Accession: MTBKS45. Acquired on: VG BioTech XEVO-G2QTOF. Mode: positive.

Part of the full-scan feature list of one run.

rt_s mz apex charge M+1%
724 368.304 3.5e2 - -
724 217.106 4.6e2 - -
724 231.101 3.3e2 - -
724 371.256 2.9e2 - -
724 196.066 3.4e2 - -
724 139.915 3.4e2 - -
724 228.195 2.8e2 - -
725 457.279 4.2e2 - -
725 149.026 2.8e2 - -
725 170.097 5.1e2 - -
725 249.208 4.2e2 - -
725 679.449 3.0e2 - -
726 289.141 4.4e2 1 17
726 368.300 4.0e2 - -
726 215.130 4.9e2 - -
726 231.101 4.2e2 - -
726 391.283 2.7e2 - -
726 174.128 5.3e2 - -
726 112.087 4.6e2 - -
726 122.924 2.8e2 - -
726 215.125 6.5e2 - -
727 368.305 3.6e2 - -
727 187.125 3.0e2 - -
728 229.143 6.6e2 - -
728 289.142 4.1e2 - -
728 331.212 2.8e2 - -
728 174.131 4.7e2 - -
728 459.308 4.6e2 - -
728 429.251 3.2e2 - -
728 231.095 2.9e2 - -
728 146.982 5.3e2 - -
728 174.127 5.0e2 - -
728 104.107 4.2e2 - -
728 339.344 3.4e2 1 20
728 698.217 3.0e2 - -
728 368.302 3.0e2 - -
729 130.159 3.7e2 - -
729 280.250 2.8e2 - -
729 813.498 2.7e2 - -
729 182.191 5.1e2 - -
729 102.127 3.8e2 - -
729 684.200 3.3e2 - -
729 207.161 2.8e2 - -
729 174.130 4.1e2 - -
729 391.286 3.4e2 - -
729 217.107 4.6e2 - -
729 503.336 3.0e2 - -
729 190.960 2.8e2 - -
729 339.352 2.7e2 - -
729 368.300 4.8e2 - -
730 233.080 3.3e2 - -
730 705.135 4.7e2 - -
730 158.096 4.0e2 - -
730 698.225 3.1e2 1 53
730 245.114 6.4e2 - -
730 289.141 4.1e2 - -
730 707.128 2.9e2 - -
730 215.133 3.1e2 - -
731 375.217 6.5e2 - -
731 139.915 3.8e2 - -
731 231.099 3.8e2 - -
731 112.089 2.9e2 - -
731 187.126 2.8e2 - -
731 146.981 5.3e2 - -
731 249.206 3.2e2 - -
731 217.101 2.8e2 - -
732 182.192 4.6e2 - -
732 415.282 3.9e2 - -
732 354.285 3.2e2 - -
732 289.142 6.3e2 - -
732 130.159 3.3e2 - -
732 215.129 5.0e2 - -
732 196.065 2.9e2 - -
732 229.142 5.9e2 - -
733 338.342 5.2e2 - -
733 705.129 2.8e2 - -
733 217.105 5.2e2 - -
733 429.244 5.1e2 - -
733 171.149 4.9e2 - -
734 368.299 4.2e2 - -
734 375.214 6.5e2 - -
734 196.063 3.4e2 - -
734 232.012 2.8e2 - -
734 234.018 4.5e2 - -
734 231.102 3.9e2 - -
734 422.302 2.9e2 - -
734 171.150 4.7e2 - -
734 368.304 4.4e2 - -
734 122.925 3.2e2 - -
734 215.125 6.4e2 1 8
735 371.253 3.0e2 - -
735 229.140 5.9e2 - -
736 338.343 4.2e2 - -
736 139.913 3.2e2 - -
736 232.014 3.1e2 - -
737 231.100 4.6e2 - -
737 262.185 2.7e2 - -
737 289.145 4.5e2 - -
737 249.207 4.1e2 - -
738 429.248 3.7e2 - -
738 215.126 6.1e2 - -
738 130.159 3.7e2 - -
738 375.213 5.4e2 - -
738 232.017 3.2e2 - -
738 187.126 3.0e2 - -
738 102.127 3.9e2 - -
738 249.203 3.3e2 - -
738 231.104 3.0e2 - -
738 359.241 2.8e2 - -
738 207.158 2.8e2 - -
739 217.107 3.3e2 - -
739 635.416 3.7e2 - -
739 547.358 3.5e2 - -
739 354.287 2.9e2 - -
739 171.147 3.7e2 - -
739 422.303 3.3e2 - -
739 196.066 3.2e2 - -
739 229.143 5.5e2 - -
739 289.138 4.3e2 - -
739 610.176 4.2e2 - -
739 182.192 4.1e2 - -
739 338.337 3.9e2 - -
740 331.211 3.1e2 - -
740 170.099 3.4e2 - -
740 611.179 3.1e2 - -
740 158.097 4.0e2 - -
740 633.118 4.5e2 - -
740 231.096 4.1e2 - -
740 233.077 4.0e2 - -
740 422.304 3.5e2 - -
740 234.016 3.3e2 - -
740 429.239 5.3e2 - -
740 633.109 4.2e2 - -
740 187.126 2.7e2 - -
741 245.117 6.0e2 - -
741 625.210 3.9e2 - -
741 273.171 6.6e2 - -
741 234.021 3.6e2 - -
741 158.094 3.5e2 - -
741 170.096 3.9e2 - -
741 483.071 3.1e2 - -
741 196.064 2.9e2 - -
741 612.189 5.7e2 - -
741 368.301 3.4e2 - -
741 232.012 3.0e2 - -
741 612.182 5.8e2 - -
741 391.286 3.4e2 - -
741 122.924 3.1e2 - -
741 375.216 6.7e2 - -
741 229.144 4.6e2 - -
742 174.126 4.9e2 - -
742 233.076 3.7e2 - -
742 422.301 2.8e2 - -
742 429.243 5.9e2 1 43
742 635.410 2.8e2 - -
742 625.197 5.3e2 - -
742 173.076 2.8e2 - -
742 217.105 5.1e2 - -
742 233.079 6.0e2 - -
742 231.100 5.0e2 - -
742 196.064 3.1e2 - -
742 626.198 3.9e2 - -
743 429.236 5.1e2 - -
743 271.974 2.8e2 - -
743 158.097 3.4e2 - -
743 632.108 3.8e2 - -
743 625.191 2.9e2 - -
743 229.141 6.7e2 - -
743 170.093 4.5e2 - -
743 354.284 3.3e2 - -
743 391.284 3.1e2 - -
744 146.980 5.5e2 - -
744 112.088 3.3e2 - -
744 368.294 2.9e2 - -
744 215.123 5.5e2 - -
744 233.083 3.2e2 - -
744 245.116 6.7e2 1 15
744 174.128 5.5e2 - -
744 547.363 2.8e2 - -
744 234.013 2.7e2 - -
744 215.130 4.9e2 - -
744 112.086 3.5e2 - -
744 429.242 5.6e2 - -
744 422.297 2.7e2 - -
745 280.248 3.0e2 - -
745 624.193 2.9e2 - -
745 359.240 3.0e2 - -
745 115.086 2.9e2 - -
745 170.097 4.0e2 - -
745 234.022 3.9e2 - -
745 249.207 3.8e2 - -
745 429.236 4.6e2 - -
745 130.161 3.8e2 - -
745 327.193 3.6e2 - -
745 187.126 4.2e2 - -
746 182.192 4.6e2 - -
746 139.915 4.4e2 - -
746 631.111 2.9e2 - -
746 368.302 4.5e2 - -
746 102.130 3.3e2 - -
